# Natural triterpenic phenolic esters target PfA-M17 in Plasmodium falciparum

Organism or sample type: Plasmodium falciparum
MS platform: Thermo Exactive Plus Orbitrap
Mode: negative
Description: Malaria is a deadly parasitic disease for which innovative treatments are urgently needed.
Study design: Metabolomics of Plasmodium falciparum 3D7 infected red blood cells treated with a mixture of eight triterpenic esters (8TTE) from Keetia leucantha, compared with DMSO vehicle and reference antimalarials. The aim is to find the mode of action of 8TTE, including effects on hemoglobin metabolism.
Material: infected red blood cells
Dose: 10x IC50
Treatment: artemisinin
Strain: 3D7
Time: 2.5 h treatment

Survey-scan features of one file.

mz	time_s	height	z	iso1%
87.045	3	8.1e6	-	-
87.045	5	7.6e6	-	-
87.045	7	7.4e6	-	-
87.045	10	7.2e6	-	-
87.045	11	7.3e6	-	-
87.045	14	7.6e6	-	-
87.045	17	6.9e6	-	-
87.045	18	6.9e6	-	-
87.045	22	7.1e6	-	-
87.045	26	7.1e6	-	-
87.045	29	6.9e6	-	-
87.045	34	6.8e6	-	-
87.045	37	6.7e6	-	-
87.045	42	6.7e6	-	-
87.045	44	6.4e6	-	-
201.025	50	2.5e7	1	18
283.029	51	6.7e6	1	4
87.045	51	6.1e6	-	-
141.017	57	1.4e8	1	5
156.991	57	8.2e6	-	-
87.045	57	7.1e6	-	-
141.017	62	1.9e8	1	5
87.045	66	7.7e6	-	-
156.991	69	2.5e7	-	-
156.991	71	3.2e7	-	-
87.045	71	7.8e6	1	5
141.017	74	5.7e8	1	4
551.032	75	1.6e7	1	15
633.035	75	7.4e6	1	16
649.009	75	7.3e6	1	17
141.017	76	6.2e8	1	5
223.020	76	1.5e8	1	7
305.023	76	1.2e8	1	9
387.026	76	5.9e7	1	12
156.991	76	4.8e7	1	5
320.997	76	3.5e7	1	9
469.029	76	2.8e7	1	13
403.000	76	2.4e7	1	12
238.994	76	1.6e7	1	7
485.003	76	1.6e7	1	12
567.006	76	1.2e7	1	15
236.065	77	5.3e6	-	-
154.062	78	1.3e7	1	6
87.045	78	7.7e6	-	-
227.065	78	5.4e6	1	6
401.098	78	5.3e6	1	11
131.046	78	5.2e6	1	7
170.043	78	5.2e6	1	5
319.094	78	3.2e7	1	11
239.077	78	1.6e7	1	9
145.062	79	3.0e7	1	6
497.172	79	9.7e6	1	14
131.046	79	9.2e6	1	4
88.040	79	6.3e6	1	3
118.051	79	5.2e6	-	-
237.091	80	4.3e8	1	8
140.012	80	1.2e7	-	-
168.043	80	8.8e6	-	-
475.190	80	2.3e7	1	17
383.161	80	8.3e6	1	15
417.155	81	5.8e7	1	15
145.062	81	2.7e7	-	-
378.111	81	5.4e6	1	10
420.157	81	1.2e7	1	15
179.056	82	2.1e7	1	7
140.012	84	1.3e7	-	-
87.045	85	6.9e6	-	-
242.080	85	5.7e7	1	8
168.043	85	1.3e7	-	-
114.056	86	5.3e6	1	7
145.062	87	9.6e6	-	-
114.056	88	5.6e6	1	6
141.017	90	1.3e7	-	-
140.012	92	7.6e6	-	-
141.017	97	2.3e7	-	-
87.045	98	6.3e6	-	-
141.017	100	3.1e7	-	-
116.072	100	2.1e7	1	0
198.075	100	1.2e7	1	8
116.072	101	1.8e7	1	7
223.020	103	1.1e7	1	7
141.017	105	3.0e7	1	6
128.072	106	9.0e6	1	7
87.045	108	5.6e6	-	-
141.017	109	2.6e7	-	-
87.045	114	6.2e6	-	-
168.067	115	5.6e6	1	9
141.017	117	2.0e7	-	-
148.044	121	1.3e7	-	-
387.118	121	8.5e6	1	13
148.044	123	2.1e7	1	5
87.045	125	5.7e6	-	-
87.045	128	6.0e6	-	-
87.045	129	5.5e6	-	-
141.017	137	1.5e7	-	-
87.045	141	5.9e6	-	-
87.045	143	5.7e6	-	-
87.045	144	5.2e6	-	-
141.017	146	1.0e7	-	-
87.045	146	5.7e6	-	-
87.045	147	5.8e6	-	-
87.045	149	5.8e6	-	-
130.087	151	3.3e7	1	7
212.090	155	6.6e6	1	9
283.164	155	5.9e6	1	12
130.087	155	1.4e8	1	6
141.017	157	5.1e6	-	-
146.046	157	9.3e6	-	-
130.087	159	1.2e8	1	0
131.091	159	5.8e6	-	-
147.049	161	7.6e6	-	-
147.049	163	1.3e7	-	-
146.046	166	3.2e8	1	6
128.035	166	1.8e7	-	-
130.087	167	6.4e7	1	7
315.081	168	1.0e7	1	13
130.087	168	7.2e7	1	0
130.087	170	5.8e7	1	0
128.035	170	2.1e7	-	-
87.045	170	5.7e6	-	-
146.046	170	4.8e8	-	-
180.066	171	1.6e7	-	-
128.035	171	2.7e7	1	0
229.083	171	8.6e6	1	10
147.049	172	3.6e7	1	14
128.035	172	2.8e7	1	0
146.048	173	1.5e7	1	1
87.045	173	5.4e6	-	-
147.049	174	3.5e7	-	-
293.099	174	1.4e7	1	11
87.045	175	5.1e6	-	-
146.046	175	4.9e8	1	0
147.049	175	3.1e7	1	1
128.035	176	2.7e7	-	-
128.035	178	1.9e7	-	-
130.087	178	6.2e6	-	-
135.031	180	6.6e6	-	-
146.046	182	1.6e8	-	-
135.031	182	1.4e7	-	-
135.031	185	1.6e7	1	5
146.046	189	5.7e7	1	0
87.045	195	5.2e6	-	-
87.045	198	5.2e6	-	-
141.017	198	5.1e6	1	5
146.046	201	9.1e6	-	-
87.045	204	5.2e6	-	-
132.030	205	1.8e7	1	6
132.030	206	3.6e7	1	3
132.030	209	5.7e7	-	-
137.040	221	7.2e6	-	-
132.030	222	1.6e8	1	4
133.033	222	7.0e6	1	17
132.030	224	1.6e8	1	4
287.050	225	5.8e6	1	9
137.040	225	7.0e6	-	-
133.033	228	6.7e6	1	15
132.030	230	1.2e8	1	3
132.030	238	3.2e7	-	-
87.045	249	5.2e6	-	-
87.045	251	5.3e6	-	-
87.045	259	5.4e6	-	-
87.045	260	5.5e6	-	-
87.045	267	5.3e6	-	-
87.045	273	5.7e6	1	5
87.045	275	5.3e6	-	-
445.053	275	2.0e7	1	12
87.045	278	5.7e6	-	-
87.045	283	5.6e6	-	-
87.045	285	5.6e6	-	-
87.045	286	5.5e6	-	-
87.045	290	5.4e6	-	-
87.045	293	5.3e6	-	-
87.045	294	5.4e6	-	-
87.045	300	5.5e6	-	-
195.051	320	3.2e7	1	0
241.012	323	8.5e6	-	-
176.936	362	4.2e7	-	-
96.970	365	3.3e8	-	-
96.970	366	3.9e8	-	-
87.045	366	6.3e6	-	-
96.970	368	4.3e8	-	-
96.969	369	4.2e8	-	-
176.936	369	6.1e7	-	-
87.045	369	6.6e6	-	-
96.970	370	4.9e8	-	-
116.929	372	5.1e6	-	-
87.045	373	6.5e6	-	-
96.968	373	5.6e6	-	-
96.970	377	5.9e8	-	-
194.946	378	2.3e8	-	-
292.923	378	1.1e8	-	-
96.970	379	6.0e8	-	-
164.072	381	7.0e6	1	10
87.045	381	6.2e6	-	-
176.936	381	8.9e7	-	-
96.969	382	6.2e8	-	-
96.970	382	6.4e8	-	-
164.072	382	9.0e6	1	10
87.045	382	6.6e6	-	-
96.970	383	5.9e8	1	0
